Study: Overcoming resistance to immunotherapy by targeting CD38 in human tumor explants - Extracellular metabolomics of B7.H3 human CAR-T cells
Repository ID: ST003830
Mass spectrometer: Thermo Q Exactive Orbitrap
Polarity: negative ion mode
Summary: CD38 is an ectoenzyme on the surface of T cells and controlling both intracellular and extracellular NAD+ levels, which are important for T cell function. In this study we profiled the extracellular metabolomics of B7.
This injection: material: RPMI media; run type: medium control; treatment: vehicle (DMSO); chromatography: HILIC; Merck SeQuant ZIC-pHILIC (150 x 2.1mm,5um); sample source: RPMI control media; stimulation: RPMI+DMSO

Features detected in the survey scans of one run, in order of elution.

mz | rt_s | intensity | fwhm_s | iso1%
229.098 | 312 | 2.2e6 | 6 | -
153.067 | 312 | 2.1e6 | 6 | -
175.062 | 312 | 2.0e6 | 5 | -
192.066 | 312 | 1.9e6 | 5 | -
130.041 | 312 | 1.8e6 | 7 | -
121.041 | 312 | 1.8e6 | 5 | -
134.036 | 312 | 1.6e6 | 5 | -
232.924 | 312 | 1.6e6 | 5 | -
189.078 | 312 | 1.5e6 | 5 | -
122.036 | 312 | 1.5e6 | 5 | -
120.056 | 312 | 1.5e6 | 5 | -
147.067 | 312 | 1.4e6 | 5 | -
188.986 | 312 | 1.3e6 | 22 | -
162.067 | 312 | 1.3e6 | 5 | -
198.078 | 312 | 1.3e6 | 5 | -
186.078 | 312 | 1.3e6 | 5 | -
289.103 | 312 | 1.2e6 | 5 | -
136.051 | 312 | 1.2e6 | 5 | -
150.067 | 312 | 1.1e6 | 10 | -
214.073 | 312 | 1.1e6 | 5 | -
151.051 | 312 | 1.1e6 | 5 | -
187.062 | 312 | 1.0e6 | 6 | -
202.073 | 312 | 1.0e6 | 5 | -
173.083 | 312 | 9.8e5 | 5 | -
172.062 | 312 | 9.6e5 | 7 | -
200.093 | 312 | 9.4e5 | 5 | -
215.082 | 312 | 9.3e5 | 6 | -
160.052 | 312 | 8.9e5 | 5 | -
201.078 | 312 | 8.6e5 | 9 | -
210.078 | 312 | 8.4e5 | 10 | -
177.078 | 312 | 8.3e5 | 9 | -
184.062 | 312 | 8.2e5 | 5 | -
225.089 | 312 | 7.5e5 | 5 | -
230.067 | 312 | 6.4e5 | 49 | -
371.061 | 312 | 6.2e5 | 5 | -
173.046 | 312 | 6.1e5 | 6 | -
211.073 | 312 | 6.0e5 | 6 | -
288.109 | 312 | 5.9e5 | 7 | -
141.067 | 312 | 5.7e5 | 5 | -
182.046 | 312 | 5.6e5 | 26 | -
166.062 | 312 | 5.5e5 | 6 | -
108.020 | 312 | 5.3e5 | 5 | -
190.073 | 312 | 5.3e5 | 10 | -
124.051 | 312 | 5.1e5 | 5 | -
119.025 | 312 | 4.8e5 | 5 | -
174.078 | 312 | 4.6e5 | 8 | -
158.061 | 312 | 4.5e5 | 59 | -
188.056 | 312 | 4.5e5 | 31 | -
244.119 | 312 | 4.4e5 | 41 | -
158.046 | 312 | 4.2e5 | 8 | -
149.035 | 312 | 4.1e5 | 6 | -
253.083 | 312 | 4.0e5 | 5 | -
172.098 | 312 | 3.4e5 | 43 | -
214.108 | 312 | 3.4e5 | 33 | -
155.036 | 312 | 3.4e5 | 6 | -
228.138 | 312 | 3.3e5 | 6 | -
261.106 | 312 | 3.3e5 | 6 | -
194.940 | 312 | 3.1e5 | 5 | -
157.013 | 314 | 2.2e6 | 16 | 7
196.028 | 314 | 8.3e5 | 37 | -
136.028 | 314 | 3.4e5 | 16 | -
552.164 | 315 | 1.0e6 | 12 | 33
293.051 | 315 | 6.4e5 | 15 | -
367.082 | 315 | 5.9e5 | 10 | -
117.036 | 316 | 1.1e6 | 16 | -
226.083 | 316 | 5.7e5 | 16 | -
116.040 | 318 | 3.5e5 | 12 | -
232.924 | 319 | 2.3e6 | 6 | -
142.051 | 319 | 1.5e6 | 45 | -
110.024 | 319 | 1.3e6 | 52 | -
241.035 | 319 | 5.3e5 | 47 | -
173.957 | 319 | 4.7e5 | 5 | -
131.084 | 319 | 4.2e5 | 5 | -
263.051 | 319 | 3.9e5 | 18 | -
160.061 | 320 | 4.9e5 | 57 | -
130.081 | 321 | 1.5e6 | 6 | -
360.065 | 321 | 5.2e5 | 31 | -
116.959 | 321 | 2.7e5 | 40 | -
413.084 | 322 | 1.6e6 | 38 | -
288.108 | 322 | 3.8e5 | 18 | -
189.057 | 323 | 1.4e6 | 13 | -
99.009 | 323 | 6.3e5 | 20 | -
137.024 | 324 | 5.6e5 | 28 | -
327.984 | 324 | 5.4e5 | 13 | -
225.051 | 324 | 4.1e5 | 28 | -
140.035 | 324 | 3.3e5 | 62 | -
236.033 | 324 | 3.2e5 | 11 | -
356.079 | 324 | 2.8e5 | 9 | -
330.063 | 324 | 2.6e5 | 41 | -
146.046 | 326 | 2.4e6 | 61 | -
130.126 | 326 | 1.1e6 | 8 | -
111.009 | 326 | 1.0e6 | 16 | -
448.163 | 326 | 8.5e5 | 10 | -
347.042 | 326 | 4.9e5 | 17 | -
301.072 | 326 | 4.5e5 | 13 | -
217.035 | 326 | 4.1e5 | 29 | -
170.997 | 326 | 3.8e5 | 32 | -
390.130 | 326 | 3.3e5 | 18 | -
226.075 | 326 | 3.2e5 | 18 | -
328.981 | 327 | 1.8e6 | 15 | -
